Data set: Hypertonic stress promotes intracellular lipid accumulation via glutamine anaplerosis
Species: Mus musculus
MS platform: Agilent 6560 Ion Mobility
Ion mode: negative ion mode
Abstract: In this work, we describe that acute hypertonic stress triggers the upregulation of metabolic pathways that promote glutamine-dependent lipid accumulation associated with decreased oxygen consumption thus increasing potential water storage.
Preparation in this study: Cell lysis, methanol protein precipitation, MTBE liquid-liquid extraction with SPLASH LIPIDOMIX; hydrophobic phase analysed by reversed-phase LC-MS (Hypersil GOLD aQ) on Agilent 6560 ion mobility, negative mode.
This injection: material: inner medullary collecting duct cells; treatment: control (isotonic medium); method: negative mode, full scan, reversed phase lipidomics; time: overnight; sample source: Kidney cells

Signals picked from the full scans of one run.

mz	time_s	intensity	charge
305.009	415	7.9e3	-
347.006	416	7.6e3	-
333.013	417	9.1e3	-
299.000	417	8.9e3	-
582.377	417	8.1e3	-
437.303	418	2.1e4	1
244.998	419	7.9e3	-
369.003	420	9.7e3	-
273.010	420	9.4e3	-
379.011	420	7.6e3	-
335.006	421	7.9e3	-
276.993	423	1.0e4	-
264.991	424	1.0e4	-
241.009	424	9.9e3	-
580.398	426	1.1e4	1
335.003	427	8.5e3	-
613.023	427	7.7e3	-
241.007	431	1.1e4	-
313.006	431	9.0e3	-
274.998	431	8.9e3	-
305.006	431	8.3e3	-
230.997	431	8.0e3	-
501.016	431	7.6e3	-
313.079	432	8.1e3	-
242.991	433	9.8e3	-
297.000	433	8.4e3	-
295.004	433	8.4e3	-
329.006	434	8.5e3	-
343.005	434	8.1e3	-
638.576	435	7.7e3	-
111.045	436	8.5e3	-
394.332	437	8.2e3	-
551.466	438	9.2e3	-
231.004	438	8.9e3	-
439.013	438	8.1e3	-
257.139	438	7.6e3	-
215.092	438	9.2e3	-
509.420	438	8.2e3	-
341.232	438	7.7e3	-
411.347	439	1.0e4	-
431.227	439	9.7e3	-
293.249	439	8.1e3	-
397.332	439	7.8e3	-
139.076	439	7.7e3	-
327.253	441	7.7e3	-
242.988	442	9.5e3	-
411.014	443	8.3e3	-
146.966	444	1.5e4	-
691.605	444	9.4e3	-
287.000	445	1.1e4	-
254.988	445	9.0e3	-
283.263	446	1.4e4	-
429.018	446	9.7e3	-
583.031	446	9.5e3	-
1094.929	447	1.0e4	-
317.005	448	1.1e4	-
299.004	448	1.0e4	-
377.010	448	9.2e3	-
489.020	448	8.9e3	-
305.008	448	8.0e3	-
272.996	448	7.7e3	-
401.009	449	1.3e4	-
373.186	449	1.2e4	-
481.017	449	1.0e4	-
335.007	449	9.8e3	-
379.013	449	8.6e3	-
199.004	449	8.1e3	-
355.285	449	7.9e3	-
127.040	449	7.9e3	-
459.228	450	1.5e4	-
453.394	450	1.0e4	-
345.155	450	1.0e4	-
575.029	450	1.0e4	-
403.196	450	9.7e3	-
435.014	450	9.5e3	-
453.015	450	9.5e3	-
317.159	450	8.6e3	-
129.976	450	8.0e3	-
359.170	450	8.0e3	-
299.149	450	7.9e3	-
445.242	450	7.7e3	-
255.004	450	7.6e3	-
265.147	451	1.5e4	-
297.153	451	1.3e4	-
551.380	451	1.2e4	-
994.588	451	1.2e4	1
489.273	451	1.2e4	-
387.201	451	1.1e4	-
185.081	451	1.0e4	-
329.160	451	9.9e3	-
767.045	451	9.9e3	-
339.199	451	9.8e3	-
293.177	451	8.8e3	-
315.144	451	8.1e3	-
341.182	451	7.9e3	-
245.103	451	7.6e3	-
845.050	451	7.6e3	-
173.045	452	1.4e4	-
299.259	452	1.2e4	-
139.007	452	1.2e4	-
773.043	452	1.0e4	-
483.023	452	9.2e3	-
287.117	452	9.0e3	-
775.044	452	9.0e3	-
505.265	452	8.5e3	-
481.425	452	7.8e3	-
603.032	452	7.7e3	-
461.236	452	7.6e3	-
495.020	453	1.0e4	-
403.012	453	1.0e4	-
415.232	453	9.9e3	-
669.457	453	9.2e3	-
231.087	453	9.1e3	-
497.421	453	7.7e3	-
423.384	454	2.0e4	1
365.013	454	9.5e3	-
719.039	454	9.2e3	-
771.044	454	8.3e3	-
329.003	455	8.0e3	-
369.007	456	1.0e4	-
415.015	456	1.0e4	-
337.009	456	8.6e3	-
319.264	457	1.4e4	-
274.996	457	8.6e3	-
283.006	458	8.9e3	-
273.010	461	9.6e3	-
327.004	461	9.6e3	-
329.008	461	8.5e3	-
325.275	462	1.1e4	-
375.006	462	9.2e3	-
220.985	462	9.1e3	-
427.323	463	1.2e4	-
235.000	463	7.9e3	-
301.005	464	1.2e4	-
274.999	465	9.8e3	-
303.000	465	8.4e3	-
230.988	466	8.6e3	-
379.007	467	9.5e3	-
335.004	468	8.3e3	-
267.002	469	9.1e3	-
311.008	469	7.9e3	-
305.021	469	7.6e3	-
508.340	470	1.8e4	1
415.015	470	1.0e4	-
279.004	470	8.8e3	-
297.002	471	9.9e3	-
817.043	471	7.6e3	-
287.000	472	1.1e4	-
303.006	472	8.7e3	-
244.998	472	8.7e3	-
333.010	474	1.0e4	-
232.985	474	7.6e3	-
409.012	475	9.0e3	-
254.987	475	8.9e3	-
241.005	476	1.1e4	-
295.005	476	8.1e3	-
560.371	477	1.2e4	-
337.010	477	9.0e3	-
281.001	478	1.2e4	-
263.004	478	9.1e3	-
317.003	479	1.0e4	-
329.005	479	1.0e4	-
299.003	479	9.8e3	-
245.002	479	7.8e3	-
285.001	480	9.8e3	-
453.394	480	9.7e3	-
231.004	480	8.4e3	-
345.009	481	9.3e3	-
493.021	481	9.2e3	-
539.467	481	7.8e3	-
173.045	482	1.5e4	-
111.045	482	9.9e3	-
503.019	482	9.3e3	-
603.029	482	8.9e3	-
387.201	482	8.8e3	-
687.037	482	8.7e3	-
357.190	482	7.6e3	-
185.028	483	1.6e4	-
648.424	483	1.2e4	1
139.006	483	8.9e3	-
329.160	483	8.4e3	-
317.160	483	8.0e3	-
165.019	484	1.7e4	-
453.014	484	9.3e3	-
459.228	484	8.8e3	-
347.008	484	8.5e3	-
231.087	484	7.9e3	-
445.243	484	7.6e3	-
345.156	485	8.1e3	-
265.148	485	7.7e3	-
615.030	486	9.4e3	-
523.471	486	7.7e3	-
629.031	487	1.0e4	-
523.021	489	9.0e3	-
489.015	489	7.9e3	-
325.001	490	1.1e4	-
331.004	490	1.1e4	-
299.001	490	9.8e3	-
489.020	490	8.6e3	-
617.033	490	7.8e3	-
457.017	491	8.9e3	-
231.000	491	8.1e3	-
287.000	492	1.1e4	-
503.014	492	1.0e4	-
166.994	492	7.6e3	-
560.372	493	1.5e4	1
441.337	493	9.4e3	-
469.022	493	9.1e3	-
242.989	494	1.2e4	-
241.009	494	1.1e4	-
244.997	494	8.5e3	-
493.017	495	8.8e3	-
311.006	495	8.3e3	-
255.006	496	8.6e3	-
369.001	497	1.0e4	-
274.998	497	1.0e4	-
254.988	497	9.7e3	-
283.003	498	1.0e4	-
241.005	498	1.0e4	-
385.011	498	9.1e3	-
294.998	498	8.0e3	-
321.008	499	9.6e3	-
305.006	499	9.6e3	-
317.005	500	9.9e3	-
915.597	501	1.6e4	1
286.997	501	1.2e4	-
415.016	501	9.9e3	-
387.011	501	8.9e3	-
453.014	502	1.0e4	-
245.000	502	9.9e3	-
250.994	503	8.3e3	-
582.414	506	1.8e4	1
254.987	506	9.5e3	-
559.022	506	8.8e3	-
381.009	507	1.0e4	-
401.012	507	9.4e3	-
286.999	508	1.2e4	-
495.440	509	1.3e4	-
387.011	509	8.8e3	-
379.011	509	7.7e3	-
375.007	511	8.2e3	-
336.999	513	9.3e3	-
317.002	514	9.5e3	-
327.004	514	8.4e3	-
808.534	516	1.1e4	-
230.996	516	8.0e3	-
254.992	517	1.1e4	-
273.010	517	1.1e4	-
303.003	517	9.1e3	-
483.020	517	8.8e3	-
385.008	517	8.5e3	-
250.995	517	7.9e3	-
276.996	519	1.1e4	-
304.997	519	9.8e3	-
337.010	519	8.8e3	-
369.006	520	1.1e4	-
210.999	520	7.8e3	-
411.011	521	8.8e3	-
437.017	522	1.3e4	-
313.006	522	1.1e4	-
305.006	522	1.1e4	-
457.017	522	9.1e3	-
347.004	522	9.0e3	-
241.007	523	1.2e4	-
263.010	523	9.2e3	-
267.001	523	9.1e3	-
262.993	523	9.0e3	-
465.018	524	1.2e4	-
505.018	524	1.1e4	-
417.012	524	1.0e4	-
593.405	524	9.1e3	-
231.004	524	9.0e3	-
230.987	524	8.4e3	-
501.021	525	1.0e4	-
834.549	526	1.4e4	-
254.987	527	1.0e4	-
555.023	527	9.9e3	-
585.026	527	8.8e3	-
158.977	527	8.6e3	-
1269.765	528	1.7e4	1
173.045	528	1.2e4	-
395.243	528	9.6e3	-
1286.756	528	7.9e3	-
453.394	528	7.8e3	-
165.019	529	1.4e4	-
185.028	529	1.4e4	-
577.026	529	1.1e4	-
489.272	529	1.0e4	-
809.046	529	8.5e3	-
459.227	529	8.4e3	-
415.232	529	7.9e3	-
511.018	530	1.1e4	-
535.021	530	9.7e3	-
835.049	530	8.7e3	-
915.056	530	8.6e3	-
877.053	530	8.4e3	-
387.201	530	8.0e3	-
523.472	530	8.0e3	-
287.116	530	7.9e3	-
327.010	530	7.9e3	-
139.006	531	9.0e3	-
185.081	531	8.5e3	-
111.045	531	8.3e3	-
431.227	531	7.8e3	-
481.425	531	7.6e3	-
505.331	532	8.2e3	-
233.004	532	8.0e3	-
835.552	533	8.4e3	-
459.017	534	1.0e4	-
273.014	534	1.0e4	-
818.554	534	9.6e3	-
272.997	534	8.8e3	-
286.999	535	1.3e4	-
415.015	535	1.2e4	-
607.031	535	1.0e4	-
419.014	535	9.8e3	-
329.005	535	9.4e3	-
553.024	535	8.8e3	-
244.997	535	8.2e3	-
475.019	536	1.0e4	-
411.017	536	8.2e3	-
255.004	537	9.0e3	-
251.004	537	8.1e3	-
489.018	538	9.0e3	-
231.004	540	9.3e3	-
219.004	540	8.7e3	-
229.008	540	8.2e3	-
285.001	541	1.1e4	-
273.008	541	1.1e4	-
303.004	541	9.1e3	-
287.011	541	9.0e3	-
243.004	541	7.9e3	-
241.009	542	1.2e4	-
162.983	542	1.1e4	-
377.010	542	9.3e3	-
241.007	543	1.4e4	-
331.004	543	1.2e4	-
295.003	543	9.9e3	-
393.011	543	9.4e3	-
236.997	544	1.4e4	-
343.006	544	1.1e4	-
264.991	544	1.0e4	-
331.001	544	1.0e4	-
305.008	544	9.9e3	-
465.431	545	1.9e4	1
230.988	545	1.0e4	-
407.011	545	9.9e3	-
509.456	545	8.2e3	-
242.988	546	1.2e4	-
441.013	546	9.4e3	-
286.994	547	1.2e4	-
284.997	549	9.7e3	-
377.008	551	9.6e3	-
274.998	552	1.2e4	-
369.301	554	1.3e4	-
677.433	554	1.2e4	1
273.010	556	1.2e4	-
335.295	557	1.9e4	1
536.371	558	1.4e4	1
813.597	559	1.1e4	-
413.013	560	1.1e4	-
297.002	560	1.1e4	-
230.987	560	8.9e3	-
829.593	561	1.6e4	1
212.997	561	9.6e3	-
629.036	561	8.8e3	-
369.033	561	8.2e3	-
562.387	562	1.6e4	1
219.004	562	8.2e3	-
231.004	563	1.2e4	-
241.005	563	1.1e4	-
329.004	563	1.1e4	-
254.993	563	1.0e4	-
263.003	563	9.6e3	-
327.003	563	9.2e3	-
639.038	564	8.6e3	-
836.564	565	8.9e3	-
820.568	567	8.5e3	-
435.013	568	1.1e4	-
497.021	569	1.3e4	-
285.000	569	1.2e4	-
395.011	569	1.1e4	-
375.007	569	1.1e4	-
425.013	569	1.0e4	-
271.002	569	8.1e3	-
862.580	570	1.4e4	1
535.022	570	1.0e4	-
683.036	570	1.0e4	-
627.030	571	1.2e4	-
495.019	571	1.2e4	-
481.017	571	1.2e4	-
655.034	571	1.1e4	-
563.024	571	1.1e4	-
681.035	571	1.0e4	-
669.035	571	1.0e4	-
375.005	571	1.0e4	-
709.037	571	9.7e3	-
603.030	571	9.7e3	-
803.047	571	9.6e3	-
303.000	571	9.4e3	-
